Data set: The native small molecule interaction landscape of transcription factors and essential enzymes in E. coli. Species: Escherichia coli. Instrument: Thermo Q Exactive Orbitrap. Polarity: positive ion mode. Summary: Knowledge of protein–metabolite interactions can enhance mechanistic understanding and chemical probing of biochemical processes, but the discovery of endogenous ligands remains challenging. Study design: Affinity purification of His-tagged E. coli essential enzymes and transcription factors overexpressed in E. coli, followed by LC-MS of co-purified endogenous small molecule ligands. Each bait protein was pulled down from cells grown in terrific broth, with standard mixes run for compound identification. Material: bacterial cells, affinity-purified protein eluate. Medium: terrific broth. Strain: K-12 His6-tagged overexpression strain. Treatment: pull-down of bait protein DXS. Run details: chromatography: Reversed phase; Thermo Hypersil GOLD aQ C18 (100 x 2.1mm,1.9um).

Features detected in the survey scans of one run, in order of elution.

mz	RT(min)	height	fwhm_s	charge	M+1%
364.187	3.81	5.6e4	50	-	-
287.064	3.83	3.7e4	15	-	-
262.042	3.88	3.5e4	12	-	-
279.264	3.90	4.7e4	26	-	-
290.882	3.92	6.3e4	22	-	-
202.216	3.92	4.4e4	26	-	-
181.130	3.94	4.0e4	8	-	-
681.075	3.96	5.0e4	10	-	-
659.093	3.98	3.6e4	12	-	-
116.962	4.00	4.3e4	9	-	-
235.140	4.03	9.9e4	28	-	-
238.245	4.03	7.8e4	45	-	-
158.986	4.03	5.4e4	20	-	-
341.995	4.03	5.0e4	27	-	-
319.167	4.09	4.8e4	12	-	-
250.890	4.09	4.2e4	10	-	-
324.169	4.11	7.5e4	27	-	-
603.952	4.11	5.0e4	32	-	-
117.986	4.11	4.2e4	10	-	-
232.087	4.11	4.2e4	17	-	-
317.209	4.13	3.3e4	6	-	-
165.131	4.13	3.3e4	9	-	-
457.995	4.15	3.1e4	6	-	-
112.073	4.20	3.0e4	22	-	-
204.251	4.22	5.7e4	46	-	-
125.113	4.26	3.3e4	9	-	-
186.221	4.28	6.9e4	14	-	-
203.243	4.28	6.3e4	8	-	-
118.259	4.28	4.0e4	35	-	-
144.138	4.28	3.9e4	18	-	-
152.070	4.28	3.5e4	8	-	-
520.290	4.30	3.9e4	10	-	-
381.190	4.37	5.9e4	37	-	-
132.138	4.37	5.3e4	31	-	-
117.986	4.37	2.8e4	10	-	-
362.194	4.39	4.7e4	13	-	-
118.090	4.43	8.2e4	24	-	-
137.115	4.43	6.1e4	40	-	-
169.133	4.43	4.5e4	14	-	-
531.148	4.45	8.9e4	41	-	-
877.817	4.47	4.4e4	54	-	-
158.985	4.47	3.5e4	31	-	-
553.129	4.54	7.2e4	95	-	-
105.131	4.54	4.2e4	10	-	-
180.101	4.54	4.0e4	10	-	-
419.118	4.56	4.1e4	10	-	-
196.070	4.58	4.1e4	12	-	-
241.231	4.60	5.8e4	15	-	-
192.052	4.60	3.1e4	20	-	-
341.995	4.64	5.2e4	10	-	-
115.964	4.67	6.0e4	13	-	-
118.152	4.69	3.9e4	23	-	-
480.298	4.71	9.9e4	50	-	-
235.331	4.71	9.5e4	22	-	-
121.130	4.71	2.7e4	13	-	-
203.243	4.73	1.1e5	28	-	-
118.094	4.73	3.8e4	8	-	-
509.140	4.75	7.6e4	70	-	-
364.148	4.77	3.8e4	8	-	-
364.187	4.81	6.4e4	29	-	-
404.179	4.81	5.9e4	37	-	-
202.216	4.81	4.9e4	8	-	-
604.425	4.81	4.5e4	5	-	-
196.071	4.84	3.8e4	11	-	-
493.407	4.84	3.7e4	13	-	-
709.185	4.86	5.1e4	24	-	-
192.174	4.90	9.9e4	10	-	-
224.257	4.90	4.0e4	14	-	-
181.100	4.92	6.5e4	27	-	-
118.020	4.92	3.5e4	23	-	-
520.291	4.94	3.8e4	8	-	-
234.085	5.03	4.0e4	10	-	-
265.129	5.05	7.3e4	13	-	-
317.210	5.05	5.4e4	42	-	-
329.246	5.05	3.8e4	11	-	-
279.264	5.07	5.7e4	33	-	-
160.133	5.09	1.1e5	34	-	-
377.178	5.09	4.3e4	18	-	-
152.070	5.11	6.4e4	13	-	-
117.986	5.11	4.7e4	70	-	-
381.190	5.15	8.3e4	14	-	-
180.101	5.15	4.7e4	10	-	-
194.117	5.15	3.9e4	8	-	-
118.087	5.18	1.0e5	13	-	-
342.197	5.18	5.6e4	18	-	-
266.172	5.20	1.1e5	5	-	-
126.127	5.20	5.6e4	20	-	-
397.136	5.22	9.9e4	34	-	-
300.264	5.24	8.5e4	27	-	-
183.149	5.24	8.4e4	18	-	-
152.070	5.26	4.3e4	14	-	-
132.138	5.30	4.6e4	8	-	-
419.118	5.32	5.0e4	23	-	-
536.234	5.34	1.0e5	37	-	-
157.169	5.34	5.9e4	11	-	-
480.298	5.45	9.1e4	56	-	-
195.185	5.45	6.6e4	5	-	-
202.216	5.47	4.1e4	22	-	-
392.024	5.51	7.8e4	39	-	-
341.995	5.51	7.4e4	51	-	-
218.189	5.51	6.2e4	19	-	-
553.129	5.51	6.1e4	29	-	-
224.881	5.51	4.7e4	11	-	-
180.101	5.51	4.6e4	11	-	-
121.130	5.54	4.5e4	9	-	-
364.186	5.54	4.5e4	10	-	-
363.147	5.56	8.6e4	44	-	-
137.115	5.58	6.2e4	11	-	-
192.174	5.58	5.6e4	22	-	-
326.053	5.62	1.1e5	28	-	-
432.017	5.62	6.6e4	22	-	-
144.927	5.64	8.1e4	34	-	-
184.888	5.64	5.7e4	22	-	-
274.909	5.66	9.4e4	29	-	-
168.945	5.66	9.4e4	31	-	-
525.083	5.66	7.2e4	51	-	-
156.990	5.66	5.1e4	15	-	-
208.938	5.68	6.6e4	38	-	-
419.118	5.68	5.6e4	29	-	-
329.246	5.68	3.8e4	11	-	-
404.179	5.73	6.7e4	19	-	-
118.093	5.73	4.9e4	10	-	-
132.138	5.75	7.2e4	10	-	-
575.111	5.75	7.0e4	28	-	-
531.148	5.75	6.2e4	39	-	-
631.047	5.75	4.1e4	10	-	-
118.020	5.77	4.1e4	11	-	-
509.140	5.81	7.4e4	34	-	-
497.989	5.81	5.8e4	24	-	-
459.111	5.83	6.4e4	57	-	-
181.131	5.83	6.2e4	43	-	-
117.986	5.83	4.8e4	13	-	-
364.186	5.85	4.1e4	9	-	-
204.250	5.87	7.5e4	24	-	-
179.162	5.87	4.4e4	13	-	-
156.078	5.98	1.1e5	34	-	-
215.154	6.02	5.1e4	10	-	-
293.243	6.04	9.8e4	73	-	-
342.197	6.07	7.9e4	27	-	-
265.136	6.13	8.8e4	6	-	-
192.174	6.13	7.4e4	11	-	-
152.070	6.15	5.9e4	15	-	-
381.190	6.17	5.9e4	11	-	-
324.169	6.19	9.7e4	39	-	-
329.246	6.23	7.6e4	43	-	-
132.138	6.23	6.3e4	10	-	-
267.246	6.26	1.0e5	6	-	-
118.086	6.26	1.0e5	11	-	-
209.201	6.26	9.8e4	48	-	-
877.818	6.26	6.4e4	32	-	-
1067.416	6.28	8.8e4	178	-	-
516.315	6.32	8.4e4	20	-	-
400.109	6.32	6.1e4	8	-	-
401.108	6.36	6.4e4	13	-	-
121.130	6.36	6.3e4	20	-	-
246.068	6.38	8.8e4	24	-	-
118.093	6.38	6.2e4	13	-	-
180.101	6.40	6.3e4	34	-	-
536.234	6.42	8.1e4	14	-	-
709.182	6.44	6.1e4	20	-	-
152.070	6.49	7.8e4	15	-	-
118.259	6.49	6.4e4	60	-	-
367.210	6.49	4.7e4	8	-	-
470.326	6.49	4.5e4	10	-	-
118.094	6.51	6.7e4	9	-	-
265.130	6.53	8.6e4	15	-	-
397.136	6.55	1.1e5	54	-	-
445.125	6.55	8.4e4	15	-	-
164.143	6.57	7.8e4	15	-	-
241.230	6.57	7.4e4	14	-	-
120.138	6.57	5.2e4	11	-	-
458.338	6.59	8.6e4	16	-	-
362.133	6.61	7.7e4	30	-	-
118.260	6.67	7.6e4	9	-	-
180.101	6.67	6.8e4	19	-	-
401.108	6.70	8.9e4	12	-	-
204.250	6.70	8.7e4	34	-	-
397.110	6.70	6.5e4	30	-	-
255.219	6.70	6.3e4	8	-	-
363.131	6.74	8.6e4	33	-	-
359.134	6.74	8.0e4	30	-	-
667.383	6.80	1.1e5	9	-	-
1067.415	6.80	7.8e4	9	-	-
294.178	6.84	8.1e4	7	-	-
118.020	6.86	7.2e4	24	-	-
323.181	6.88	6.5e4	7	-	-
181.131	6.90	8.9e4	15	-	-
400.109	6.92	9.7e4	29	-	-
397.136	6.92	7.2e4	9	-	-
121.130	6.97	6.6e4	16	-	-
118.225	7.03	7.3e4	44	-	-
324.169	7.05	8.2e4	9	-	-
118.020	7.11	8.7e4	7	-	-
359.134	7.11	8.3e4	19	-	-
400.110	7.17	6.8e4	7	-	-
120.132	7.25	7.2e4	8	-	-
120.131	7.27	9.8e4	8	-	-
301.284	7.27	9.6e4	5	-	-
294.178	7.31	1.1e5	14	-	-
118.225	7.31	8.3e4	8	-	-
367.136	7.33	7.5e4	16	-	-
362.133	7.41	8.4e4	12	-	-
363.131	7.41	7.5e4	7	-	-
378.128	7.48	7.8e4	7	-	-
118.259	7.60	1.1e5	63	-	-
1377.018	7.72	9.8e4	14	-	-
381.127	7.74	9.2e4	12	-	-
503.387	7.78	1.0e5	13	-	-
199.216	7.82	8.9e4	14	-	-
120.132	8.10	1.1e5	12	-	-
1377.017	8.26	1.1e5	25	-	-
531.445	8.34	1.0e5	7	-	-
